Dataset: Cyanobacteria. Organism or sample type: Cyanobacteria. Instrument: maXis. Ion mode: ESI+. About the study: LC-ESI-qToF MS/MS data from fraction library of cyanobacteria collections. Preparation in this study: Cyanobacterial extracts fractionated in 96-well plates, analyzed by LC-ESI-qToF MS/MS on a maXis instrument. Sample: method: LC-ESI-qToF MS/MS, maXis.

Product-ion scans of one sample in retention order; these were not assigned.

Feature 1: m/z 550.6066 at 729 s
strong (>30%): 481.372 508.661 509.664 547.692
medium (5-30%): 130.026 135.033 172.117 184.937 227.002 266.019 383.774 431.010 443.337 466.360 482.370 519.964 548.482 550.614

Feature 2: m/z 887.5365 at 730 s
strong (>30%): 515.364 575.396 576.392
medium (5-30%): 227.001 473.347 487.359 516.367 547.388 577.404 593.404 607.431 810.744 827.731 828.733 829.737 869.763 870.761 885.765

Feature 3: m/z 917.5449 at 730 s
strong (>30%): 515.361 589.415 590.416 675.472 676.477
medium (5-30%): 459.318 473.341 516.366 533.382 534.384 561.412 562.420 591.396 591.426 637.450 677.481 885.755 915.805

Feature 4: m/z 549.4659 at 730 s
strong (>30%): 136.144 199.134 333.306 481.370 508.659 518.451 546.018 547.512
medium (5-30%): 114.903 171.101 175.992 200.156 282.000 308.353 463.367 479.293 507.357 546.514

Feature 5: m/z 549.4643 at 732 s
strong (>30%): 111.026 226.945 243.937 254.282 268.306 282.322 481.266 508.549
medium (5-30%): 150.125 291.228 334.248 346.214 362.921 430.909 465.248 487.380 503.243 508.493

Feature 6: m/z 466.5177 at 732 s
strong (>30%): 108.078 129.987 158.968 189.014 214.255 243.940 262.961 433.250 463.273 463.777
medium (5-30%): 107.964 175.952 183.101 189.090 211.005 242.282 243.113 264.140

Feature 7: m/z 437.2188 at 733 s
strong (>30%): 434.286 435.291
medium (5-30%): 166.090 301.222 308.856 352.286 371.160 374.264 433.868 434.374 434.427
weak (<5%): 184.895 226.956 246.034 301.178 375.273 435.066 435.212

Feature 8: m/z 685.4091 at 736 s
strong (>30%): 374.265 683.434 683.532
medium (5-30%): 150.129 151.129 158.962 199.138 216.924 350.265 351.277 362.930 372.255 375.265 390.261 432.282 547.160 682.492 683.588

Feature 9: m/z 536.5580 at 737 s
strong (>30%): 158.972 226.948 265.960 282.276 282.310 284.295 284.327 326.344 492.545 534.988
medium (5-30%): 130.164 200.197 256.266 279.230 389.175 491.853 534.482 534.611

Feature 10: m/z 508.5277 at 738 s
strong (>30%): 171.059 226.955 254.281 255.286 257.266 262.107 281.101 284.292 359.235 371.160 437.238 438.179 441.307 470.328 493.261 505.542 505.755 506.543

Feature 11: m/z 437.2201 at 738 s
strong (>30%): 434.287 435.289
medium (5-30%): 135.008 144.110 144.937 218.927 236.991 320.224 344.211 357.202 369.053 369.205 370.958 371.160 374.266 379.130 434.203 435.211

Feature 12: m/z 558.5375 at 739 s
strong (>30%): 132.984 133.094 150.133 226.952 252.942 273.078 280.232 336.945 340.938 352.905 410.758 420.896 470.402 480.518 493.350 509.755 515.328 555.362

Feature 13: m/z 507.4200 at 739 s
strong (>30%): 254.288 284.290 315.178 371.164 438.239 505.503 505.540
medium (5-30%): 151.150 172.173 219.817 243.942 256.266 372.182 440.236 442.293 445.347 466.342 505.319

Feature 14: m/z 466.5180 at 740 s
strong (>30%): 129.988 158.961 191.930 226.952 242.284 243.947 265.964 362.927 437.748 463.282 463.777 464.298 464.538
medium (5-30%): 315.161 329.180 373.208 403.721 464.793

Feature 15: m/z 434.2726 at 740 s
strong (>30%): 141.128 145.105 158.971 221.138 226.949 226.981 227.954 243.939 265.961 289.120 350.258 374.264 393.315 401.246 431.192 431.284 431.423 432.229

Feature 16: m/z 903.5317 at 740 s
strong (>30%): 226.952 520.247 547.282 575.271 901.590
medium (5-30%): 158.965 494.564 498.901 521.258 566.887 591.280 606.281 634.872 661.304 662.316 702.872 770.848 886.555

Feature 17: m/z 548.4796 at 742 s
strong (>30%): 187.055 243.952 254.277 270.251 282.322 298.273 298.351 299.275 353.064 353.127 362.945 366.048 376.258 465.234 481.262 482.254 539.615 545.546

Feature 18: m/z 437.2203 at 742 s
strong (>30%): 434.289 435.292
medium (5-30%): 144.102 147.997 150.025 172.115 185.890 232.972 238.215 368.226 370.055 371.162 372.255 374.273 375.271 403.209 434.204 435.471

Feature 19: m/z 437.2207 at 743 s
strong (>30%): 434.288 435.290
medium (5-30%): 150.032 156.988 163.042 169.041 188.995 231.084 239.091 268.295 300.968 353.280 369.251 371.161 374.272 375.274 420.227 435.470

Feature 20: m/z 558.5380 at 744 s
strong (>30%): 184.983 216.926 226.950 257.928 265.961 279.196 337.015 343.128 352.897 353.161 358.965 420.876 457.296 526.341 555.302 555.601 556.406 556.869

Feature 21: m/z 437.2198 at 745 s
strong (>30%): 434.288 435.294
medium (5-30%): 122.096 153.094 172.115 175.958 212.236 232.982 300.975 302.211 317.209 320.877 367.099 373.166 374.274 434.752 435.209 435.484

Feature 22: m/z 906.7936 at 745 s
strong (>30%): 226.952 903.569
medium (5-30%): 158.962 283.266 362.931 430.914 460.233 494.563 519.241 521.248 566.884 575.260 634.876 662.302 702.858 770.839 771.848 904.568

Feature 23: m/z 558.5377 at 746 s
strong (>30%): 150.157 158.994 226.993 490.558 516.605 540.485 555.456 555.972
medium (5-30%): 105.015 218.964 221.001 261.186 328.911 347.378 352.954 420.973 490.527 518.496

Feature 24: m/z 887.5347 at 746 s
strong (>30%): 885.716
medium (5-30%): 193.160 226.994 243.985 359.263 363.022 404.314 430.999 455.410 473.258 494.655 547.367 575.366 576.369 825.682 826.673 828.688 884.766

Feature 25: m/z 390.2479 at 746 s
strong (>30%): 149.057 166.115 184.913 184.932 189.128 222.013 222.150 248.191 250.214 255.030 273.193 321.188 347.304 349.335 371.295 373.268 388.315 388.406

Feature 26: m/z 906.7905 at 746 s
strong (>30%): 226.993 903.741
medium (5-30%): 158.995 227.995 294.984 362.993 430.994 456.927 498.990 499.033 555.009 634.987 661.419 702.983 771.000 903.729 903.832 904.737

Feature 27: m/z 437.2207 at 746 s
strong (>30%): 434.366 435.376
medium (5-30%): 120.097 144.119 200.141 233.020 271.024 284.167 286.092 308.360 317.266 371.228 374.330 375.344 387.223 434.283 435.317 435.469

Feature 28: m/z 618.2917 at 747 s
strong (>30%): 315.114 316.115 317.114 333.129 521.316 523.317 577.397
medium (5-30%): 226.994 300.091 334.137 335.125 522.318 562.371 578.395 579.392 615.437 615.477 616.554

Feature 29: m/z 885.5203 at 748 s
strong (>30%): 226.993 430.986 494.661 575.352 591.620 825.679 826.684 827.685 882.766
medium (5-30%): 159.002 266.015 320.206 362.994 370.424 431.265 453.874 498.982 828.696

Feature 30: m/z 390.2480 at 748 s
strong (>30%): 146.089 149.057 152.099 166.117 320.311 323.227 325.208 351.238 354.310 366.350 387.277 388.321

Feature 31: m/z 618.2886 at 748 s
strong (>30%): 315.115 317.113 333.131 335.128 521.314 577.390 579.395
medium (5-30%): 226.994 309.379 316.118 522.328 523.315 524.330 529.138 537.689 578.395 580.394 581.600

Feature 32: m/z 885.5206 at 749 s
strong (>30%): 226.952 466.533 467.538 827.526 883.603
medium (5-30%): 306.132 484.390 514.365 515.268 634.882 720.856 815.514 816.520 825.529 828.550 881.605 883.751 883.839

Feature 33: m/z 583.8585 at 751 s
strong (>30%): 536.575
medium (5-30%): 158.967 214.182 226.953 227.957 243.939 265.966 270.315 284.288 284.323 285.307 296.943 311.927 362.931 498.903 537.581 554.378 581.995
